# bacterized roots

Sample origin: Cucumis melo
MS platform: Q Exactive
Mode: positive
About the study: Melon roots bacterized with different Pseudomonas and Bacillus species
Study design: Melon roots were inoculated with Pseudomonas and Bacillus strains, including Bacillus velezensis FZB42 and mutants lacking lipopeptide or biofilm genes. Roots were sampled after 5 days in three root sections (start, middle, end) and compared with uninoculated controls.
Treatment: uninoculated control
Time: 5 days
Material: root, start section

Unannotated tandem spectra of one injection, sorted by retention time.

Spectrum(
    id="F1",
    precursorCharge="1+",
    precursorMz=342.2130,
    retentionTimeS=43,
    mz_array=[89.0600, 117.0912, 135.1017, 342.2128],
    intensity_array=[15, 5, 100, 23]
)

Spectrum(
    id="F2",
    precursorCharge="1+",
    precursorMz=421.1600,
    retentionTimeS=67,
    mz_array=[214.0847, 239.1158, 241.0947, 257.1263, 259.1042, 296.0722, 301.1161, 314.0840, 323.1369, 341.1483, 359.1579, 377.1678, 403.1488, 421.1616],
    intensity_array=[8, 4, 9, 2, 10, 9, 5, 8, 5, 11, 5, 5, 6, 100]
)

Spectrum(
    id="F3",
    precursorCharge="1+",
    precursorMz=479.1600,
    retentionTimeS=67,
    mz_array=[142.0179, 160.0285, 218.0490, 231.0809, 275.0704, 293.0807],
    intensity_array=[18, 8, 3, 11, 77, 100]
)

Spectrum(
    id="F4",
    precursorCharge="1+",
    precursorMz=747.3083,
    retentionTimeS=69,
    mz_array=[142.0179, 160.0286, 231.0803, 275.0702, 293.0809, 493.1742, 511.1154, 511.1873],
    intensity_array=[10, 6, 13, 83, 100, 5, 4, 91]
)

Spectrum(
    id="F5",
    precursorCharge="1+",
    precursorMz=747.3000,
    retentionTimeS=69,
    mz_array=[142.0176, 160.0282, 231.0811, 249.0901, 275.0705, 293.0810, 493.1776, 511.1874],
    intensity_array=[12, 3, 14, 3, 68, 100, 7, 71]
)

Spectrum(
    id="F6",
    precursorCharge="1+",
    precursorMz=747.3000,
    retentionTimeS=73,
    mz_array=[142.0180, 231.0813, 275.0705, 293.0811, 493.1769, 511.1867],
    intensity_array=[5, 10, 76, 100, 10, 84]
)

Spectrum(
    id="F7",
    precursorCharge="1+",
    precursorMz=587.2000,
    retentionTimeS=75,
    mz_array=[107.0493, 157.0474, 203.0528, 319.0999, 347.0954, 587.1951],
    intensity_array=[48, 9, 42, 100, 11, 40]
)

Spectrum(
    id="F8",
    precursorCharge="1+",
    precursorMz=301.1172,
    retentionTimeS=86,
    mz_array=[75.9628, 133.0651, 151.0482, 152.0322, 155.0470, 273.1122, 283.1075, 291.1223, 301.1190],
    intensity_array=[1, 6, 6, 17, 5, 3, 14, 1, 100]
)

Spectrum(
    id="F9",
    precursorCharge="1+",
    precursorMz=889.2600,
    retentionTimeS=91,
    mz_array=[107.0493, 174.9917, 193.0022, 201.0077, 219.0178, 237.0282, 239.0229, 277.0230, 295.0335, 383.0654, 441.1085, 459.0814, 487.1136],
    intensity_array=[27, 7, 12, 6, 28, 13, 6, 36, 37, 100, 15, 11, 9]
)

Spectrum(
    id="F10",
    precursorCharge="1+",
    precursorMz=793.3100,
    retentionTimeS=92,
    mz_array=[107.0492, 157.0472, 391.1581, 425.1427],
    intensity_array=[14, 11, 100, 19]
)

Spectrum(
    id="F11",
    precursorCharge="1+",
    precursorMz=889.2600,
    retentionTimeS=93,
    mz_array=[107.0492, 170.9964, 174.9920, 193.0021, 201.0071, 219.0181, 237.0287, 277.0232, 295.0335, 383.0655, 383.1151, 441.1095, 459.0858, 487.1135],
    intensity_array=[33, 6, 5, 11, 5, 26, 17, 42, 41, 100, 3, 12, 10, 12]
)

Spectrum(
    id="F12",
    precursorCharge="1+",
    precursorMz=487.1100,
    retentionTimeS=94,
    mz_array=[84.9598, 98.9754, 107.0493, 170.9968, 174.9918, 193.0025, 201.0064, 219.0181, 237.0285, 239.0232, 277.0232, 295.0338, 383.0654, 441.1069],
    intensity_array=[8, 8, 100, 11, 11, 25, 11, 61, 34, 7, 63, 54, 60, 9]
)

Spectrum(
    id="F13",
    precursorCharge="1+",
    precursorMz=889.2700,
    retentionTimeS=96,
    mz_array=[107.0493, 170.9961, 174.9915, 193.0023, 201.0074, 219.0179, 237.0284, 239.0232, 277.0232, 295.0331, 383.0652, 441.1098, 459.0798, 487.1148],
    intensity_array=[25, 4, 6, 12, 4, 27, 16, 5, 39, 33, 100, 13, 12, 10]
)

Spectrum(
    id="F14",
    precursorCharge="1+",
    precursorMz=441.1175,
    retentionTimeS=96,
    mz_array=[97.0283, 107.0490, 130.0497, 133.0649, 149.0735, 208.0607, 238.0714, 277.0226, 281.9233, 335.0919, 357.1463, 420.0736, 441.1156],
    intensity_array=[4, 8, 6, 75, 5, 22, 6, 7, 4, 6, 14, 5, 100]
)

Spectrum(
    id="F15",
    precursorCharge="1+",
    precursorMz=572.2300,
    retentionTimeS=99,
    mz_array=[85.0287, 137.0598, 191.0708, 277.0869, 285.1123, 309.1120, 315.1225, 327.1223, 345.1344],
    intensity_array=[6, 100, 8, 4, 5, 14, 7, 15, 35]
)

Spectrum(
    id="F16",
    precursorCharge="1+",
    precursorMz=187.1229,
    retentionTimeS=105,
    mz_array=[84.9597, 88.0217, 98.9837, 148.9453, 163.9399, 187.1226],
    intensity_array=[3, 21, 3, 2, 3, 100]
)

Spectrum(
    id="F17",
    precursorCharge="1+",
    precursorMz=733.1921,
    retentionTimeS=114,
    mz_array=[107.0493, 152.0322, 171.0630, 185.0425, 196.0220, 309.0944, 317.0233, 333.1164, 439.1578],
    intensity_array=[53, 8, 61, 11, 22, 12, 16, 7, 100]
)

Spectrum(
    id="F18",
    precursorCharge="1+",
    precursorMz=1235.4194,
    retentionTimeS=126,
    mz_array=[107.0493, 245.0635, 361.1112, 629.2062],
    intensity_array=[42, 77, 100, 88]
)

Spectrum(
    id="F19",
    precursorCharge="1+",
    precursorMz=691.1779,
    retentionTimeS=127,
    mz_array=[98.9752, 107.0493, 158.9965, 173.0123, 191.0230, 201.0075, 219.0177, 233.0337, 257.0335, 261.0288, 275.0442, 317.0544, 377.0758, 395.0866],
    intensity_array=[25, 52, 27, 100, 36, 59, 49, 63, 63, 22, 52, 83, 79, 26]
)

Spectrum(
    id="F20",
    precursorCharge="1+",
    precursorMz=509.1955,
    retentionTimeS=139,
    mz_array=[85.0287, 149.1947, 151.0754, 152.0790, 179.1067, 180.1104, 197.1174, 198.1207, 294.1408, 509.2003],
    intensity_array=[4, 4, 20, 11, 21, 15, 25, 32, 4, 100]
)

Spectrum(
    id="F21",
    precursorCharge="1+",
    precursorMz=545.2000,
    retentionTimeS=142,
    mz_array=[88.9192, 144.9366, 155.1437, 202.9882, 234.1832, 314.9375, 383.2047, 522.7029],
    intensity_array=[7, 8, 9, 8, 8, 9, 100, 9]
)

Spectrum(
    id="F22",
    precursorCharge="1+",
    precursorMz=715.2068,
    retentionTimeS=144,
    mz_array=[107.0492, 125.9927, 208.1741, 245.0631, 300.8912, 335.3033, 340.0325, 361.1116, 584.0854, 630.0642, 689.0728, 715.2052],
    intensity_array=[33, 3, 4, 100, 4, 4, 5, 90, 6, 4, 6, 30]
)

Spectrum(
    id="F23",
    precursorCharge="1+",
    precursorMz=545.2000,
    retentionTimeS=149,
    mz_array=[122.8368, 239.1064, 353.1523, 383.2040],
    intensity_array=[25, 30, 30, 100]
)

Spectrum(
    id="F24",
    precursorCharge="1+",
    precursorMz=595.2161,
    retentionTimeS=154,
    mz_array=[86.0964, 115.0876, 121.8927, 175.0365, 202.0604, 350.2759, 385.1273, 399.1411, 411.8433, 502.0618, 595.2153],
    intensity_array=[3, 2, 2, 19, 4, 2, 13, 9, 2, 2, 100]
)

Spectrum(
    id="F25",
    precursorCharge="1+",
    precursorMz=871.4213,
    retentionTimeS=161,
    mz_array=[167.0794, 194.0429, 211.0691, 351.1420, 683.3411, 742.3814, 827.4292, 871.4193],
    intensity_array=[10, 9, 42, 26, 100, 7, 17, 53]
)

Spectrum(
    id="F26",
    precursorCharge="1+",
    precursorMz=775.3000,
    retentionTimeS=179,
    mz_array=[147.0444, 175.0370, 245.0645, 361.1121, 446.7810, 624.1621, 663.0146, 775.2943],
    intensity_array=[5, 39, 16, 14, 3, 3, 3, 100]
)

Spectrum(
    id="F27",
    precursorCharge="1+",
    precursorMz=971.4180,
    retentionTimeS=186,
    mz_array=[111.0807, 139.0754, 165.0911, 179.0483, 183.1180, 187.1100, 189.1277, 202.9935, 248.9997, 249.0540, 369.2039, 387.2173, 481.2953, 499.3063],
    intensity_array=[28, 6, 5, 5, 5, 5, 8, 4, 100, 7, 6, 5, 19, 16]
)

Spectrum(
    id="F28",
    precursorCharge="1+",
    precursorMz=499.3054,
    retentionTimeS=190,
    mz_array=[97.0647, 107.0857, 111.0806, 123.0805, 135.0805, 139.0756, 165.0917, 175.1115, 183.1170, 187.1116, 341.2127, 369.2071, 481.2955, 499.3010],
    intensity_array=[35, 31, 100, 38, 27, 50, 52, 27, 29, 26, 27, 50, 69, 61]
)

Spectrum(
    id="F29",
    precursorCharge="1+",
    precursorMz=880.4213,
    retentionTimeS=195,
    mz_array=[93.0500, 95.0599, 120.1405, 152.0321, 159.9647, 197.1612, 217.8037, 278.0781, 351.1423, 445.1163, 683.3408, 768.3936, 836.4258, 880.4224],
    intensity_array=[4, 4, 4, 5, 4, 4, 4, 4, 31, 5, 100, 32, 20, 40]
)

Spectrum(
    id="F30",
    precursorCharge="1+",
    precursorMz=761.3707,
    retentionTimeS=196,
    mz_array=[99.8700, 109.1026, 330.8562, 351.1413, 352.1484, 384.1699, 469.0347, 472.9384, 514.4308, 689.7259, 689.8391, 701.3448, 761.3674],
    intensity_array=[6, 7, 6, 28, 9, 7, 10, 7, 7, 8, 7, 10, 100]
)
